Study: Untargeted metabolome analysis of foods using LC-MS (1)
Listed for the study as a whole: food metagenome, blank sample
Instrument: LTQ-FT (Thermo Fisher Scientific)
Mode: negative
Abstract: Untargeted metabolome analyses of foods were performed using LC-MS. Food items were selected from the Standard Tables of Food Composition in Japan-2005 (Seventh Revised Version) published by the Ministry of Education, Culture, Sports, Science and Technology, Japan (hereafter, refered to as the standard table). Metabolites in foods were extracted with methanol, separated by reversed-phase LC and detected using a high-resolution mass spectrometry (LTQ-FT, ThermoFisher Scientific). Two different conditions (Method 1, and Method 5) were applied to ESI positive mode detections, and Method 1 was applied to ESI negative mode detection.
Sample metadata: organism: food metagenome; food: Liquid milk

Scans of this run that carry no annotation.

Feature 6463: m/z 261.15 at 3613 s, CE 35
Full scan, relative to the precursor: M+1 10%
LARGE (above 33% of base peak): 243.121
SMALL (below 8%): 245.214

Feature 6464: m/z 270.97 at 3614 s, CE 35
LARGE (above 33% of base peak): 190.985
MEDIUM (8-33%): 227.156 / 253.209
SMALL (below 8%): 235.019 / 255.316

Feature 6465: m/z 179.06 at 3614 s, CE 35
LARGE (above 33% of base peak): 88.948 / 122.953 / 134.979 / 142.970 / 151.063 / 161.106 / 164.059
MEDIUM (8-33%): 70.881 / 86.997 / 101.113 / 107.047 / 112.971 / 118.881 / 130.949 / 137.044 / 148.995 / 159.025
SMALL (below 8%): 99.049 / 132.906

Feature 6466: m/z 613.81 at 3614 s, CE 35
LARGE (above 33% of base peak): 566.947 / 595.145 / 604.463
MEDIUM (8-33%): 405.207 / 469.347 / 472.222 / 487.188 / 517.724 / 524.928 / 532.813 / 540.850 / 567.762 / 569.153 / 578.418 / 579.236 / 590.627 / 595.786 / 596.720
SMALL (below 8%): 411.237 / 499.320 / 534.759 / 584.024

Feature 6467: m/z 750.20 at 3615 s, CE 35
LARGE (above 33% of base peak): 621.635 / 635.689 / 686.070 / 704.341 / 732.487
MEDIUM (8-33%): 330.370 / 481.249 / 572.732 / 653.654 / 722.623

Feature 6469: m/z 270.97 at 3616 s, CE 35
LARGE (above 33% of base peak): 191.018
MEDIUM (8-33%): 252.978
SMALL (below 8%): 227.047 / 235.160

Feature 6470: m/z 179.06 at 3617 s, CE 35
LARGE (above 33% of base peak): 134.898 / 142.986 / 160.963
MEDIUM (8-33%): 71.082 / 83.054 / 87.035 / 112.959 / 148.910 / 151.042 / 163.979
SMALL (below 8%): 99.086 / 101.035

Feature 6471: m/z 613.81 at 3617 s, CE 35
LARGE (above 33% of base peak): 539.580 / 594.192 / 596.383
MEDIUM (8-33%): 470.571 / 544.043 / 547.618
SMALL (below 8%): 567.843

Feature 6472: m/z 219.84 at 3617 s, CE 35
LARGE (above 33% of base peak): 201.936
MEDIUM (8-33%): 201.150
SMALL (below 8%): 120.957 / 162.066 / 172.955 / 176.162 / 180.842 / 187.082 / 190.213 / 190.961 / 192.025 / 202.896

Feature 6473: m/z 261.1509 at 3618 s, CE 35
LARGE (above 33% of base peak): 243.140
SMALL (below 8%): 245.179

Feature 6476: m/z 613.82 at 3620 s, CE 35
LARGE (above 33% of base peak): 500.445 / 519.005 / 566.798 / 572.968 / 576.923 / 596.220
MEDIUM (8-33%): 324.980 / 374.328 / 391.932 / 480.897 / 494.163 / 499.114 / 519.950 / 521.525 / 525.890 / 551.407 / 556.288 / 566.007 / 569.166 / 595.284 / 596.856 / 611.298

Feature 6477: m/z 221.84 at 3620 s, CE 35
LARGE (above 33% of base peak): 203.962
MEDIUM (8-33%): 83.003 / 159.150 / 185.197
SMALL (below 8%): 84.926 / 131.004 / 150.069 / 151.813 / 161.142 / 176.936 / 177.892 / 193.197
